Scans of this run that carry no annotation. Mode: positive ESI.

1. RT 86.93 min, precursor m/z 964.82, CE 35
# abundant [>50%]
683.06,878.61
# less abundant [10-50%]
906.51,918.81

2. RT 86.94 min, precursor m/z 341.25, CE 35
# abundant [>50%]
323.37
# low abundance [<10%]
172.79,258.94,299.35,305.27

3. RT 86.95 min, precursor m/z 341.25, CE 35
# abundant [>50%]
325.32
# less abundant [10-50%]
171.27,227.28,307.13,334.21
# low abundance [<10%]
134.88,136.96,183.17

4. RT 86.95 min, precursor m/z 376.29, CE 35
# abundant [>50%]
341.36,359.28
# less abundant [10-50%]
183.26,208.03,228.30,281.92,304.30,315.89,345.06,358.47
# low abundance [<10%]
224.47,265.13,269.17,291.04,327.05

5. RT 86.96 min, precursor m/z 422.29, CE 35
# abundant [>50%]
265.21,404.09
# less abundant [10-50%]
197.01,253.27,262.95,293.24,306.30,337.29,348.11,355.36,357.35,369.09,373.32,387.14,388.47
# low abundance [<10%]
159.96,169.30,330.12

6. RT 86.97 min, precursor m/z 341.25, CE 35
# abundant [>50%]
323.39

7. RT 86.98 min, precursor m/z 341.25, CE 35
# abundant [>50%]
325.25
# less abundant [10-50%]
307.19
# low abundance [<10%]
157.12,297.11,301.42

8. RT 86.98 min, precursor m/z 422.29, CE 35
# abundant [>50%]
157.25,373.13,404.41
# less abundant [10-50%]
149.32,233.08,252.24,283.41,297.29,311.18,311.97,313.11,319.20,353.52,357.19,372.42,377.26,389.99,391.08

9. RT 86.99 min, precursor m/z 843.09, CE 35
# abundant [>50%]
799.65
# less abundant [10-50%]
825.10

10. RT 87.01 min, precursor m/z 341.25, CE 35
# abundant [>50%]
325.32

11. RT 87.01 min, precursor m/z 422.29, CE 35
# abundant [>50%]
122.95,244.79,265.29,337.37,355.32,357.16,391.24,405.14
# less abundant [10-50%]
161.23,167.17,195.23,203.27,299.37,339.42,368.01,373.24,386.71,404.09

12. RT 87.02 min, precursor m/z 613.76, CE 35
# abundant [>50%]
287.04,333.81,354.67,595.53
# less abundant [10-50%]
596.34

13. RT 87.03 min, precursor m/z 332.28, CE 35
# abundant [>50%]
109.14,314.43
# less abundant [10-50%]
123.04,153.34,182.11,182.92,189.21,196.93,219.45,221.03,242.99,255.32,291.13,297.46,313.61,315.14,318.00
# low abundance [<10%]
136.92

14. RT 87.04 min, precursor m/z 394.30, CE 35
# abundant [>50%]
293.32,326.92,345.05,349.01
# less abundant [10-50%]
156.94,193.12,219.32,260.30,318.14,366.21,377.09

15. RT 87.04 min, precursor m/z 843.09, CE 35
# abundant [>50%]
652.67,824.78

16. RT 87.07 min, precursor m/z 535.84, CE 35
# abundant [>50%]
238.65,518.39
# less abundant [10-50%]
351.02,361.17,478.31,492.40,517.20,522.05

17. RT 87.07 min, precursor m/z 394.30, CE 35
# abundant [>50%]
190.89,306.39,341.39,360.56,376.47
# less abundant [10-50%]
98.33,183.04,229.43,236.93,241.08,254.24,302.24,327.15,344.21,345.44,358.56

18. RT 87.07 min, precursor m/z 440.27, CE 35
# abundant [>50%]
405.34,422.29
# less abundant [10-50%]
122.86,169.23,233.30,317.17,335.31,353.46,357.21,366.40,372.97,380.39,382.20,384.94,398.62,404.52,410.70,423.27

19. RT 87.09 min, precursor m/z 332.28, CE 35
# abundant [>50%]
279.17,296.39,314.72
# less abundant [10-50%]
135.33,141.15,146.99,177.15,190.93,212.95,241.33,261.38,283.28,297.13,301.24,313.96
# low abundance [<10%]
159.13,168.80,223.31

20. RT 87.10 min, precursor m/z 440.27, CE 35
# abundant [>50%]
422.36
# less abundant [10-50%]
131.14,132.98,183.01,197.14,213.32,215.17,233.12,245.37,259.16,305.33,345.77,346.39,369.38,391.21,404.88,406.51,421.06

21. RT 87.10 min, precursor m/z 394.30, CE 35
# abundant [>50%]
295.29,315.00,341.50,376.52
# less abundant [10-50%]
144.78,202.18,227.29,257.34,269.05,337.04

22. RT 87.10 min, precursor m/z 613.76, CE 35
# abundant [>50%]
287.25,358.73,572.12,578.61,595.28,596.41
# less abundant [10-50%]
217.15,264.89,369.55,494.22,577.11

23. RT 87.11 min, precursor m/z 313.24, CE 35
# abundant [>50%]
297.28
# less abundant [10-50%]
283.42,296.11
# low abundance [<10%]
113.23,270.09,294.07,302.78

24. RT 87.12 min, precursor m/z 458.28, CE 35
# abundant [>50%]
440.22
# less abundant [10-50%]
237.43,267.26,288.87,313.99,335.22,395.36,405.48,408.85,412.50
# low abundance [<10%]
133.25,205.08,209.33,263.36,346.24,409.58,411.51

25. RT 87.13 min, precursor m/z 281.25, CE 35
# abundant [>50%]
245.23,263.24
# less abundant [10-50%]
135.03,138.97,147.12,175.06,239.13,246.38,264.25
# low abundance [<10%]
104.98,109.09,168.33,179.05,186.77,189.04,207.12,223.56,235.11

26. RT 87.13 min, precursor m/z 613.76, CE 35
# abundant [>50%]
553.19,576.99,582.51,596.40,600.25,613.86
# less abundant [10-50%]
265.27,272.26,520.20,551.69

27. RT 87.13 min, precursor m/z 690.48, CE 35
# abundant [>50%]
618.89,630.69,641.41,648.87,663.07
# less abundant [10-50%]
323.19,412.26

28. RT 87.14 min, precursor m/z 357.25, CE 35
# abundant [>50%]
339.28
# less abundant [10-50%]
161.07,183.03,316.05,321.43
# low abundance [<10%]
133.08,172.90,187.06,213.04,229.08,263.22,338.21

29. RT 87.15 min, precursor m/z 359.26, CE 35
# abundant [>50%]
341.28
# less abundant [10-50%]
251.16,265.30
# low abundance [<10%]
151.14,315.16

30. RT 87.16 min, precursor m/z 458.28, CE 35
# abundant [>50%]
283.43,352.93,416.28,422.14,427.19,429.23,430.48,439.38
# less abundant [10-50%]
289.15,440.23

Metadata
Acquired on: LTQ-FT (Thermo Fisher Scientific)
Run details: a blank or control run
Title: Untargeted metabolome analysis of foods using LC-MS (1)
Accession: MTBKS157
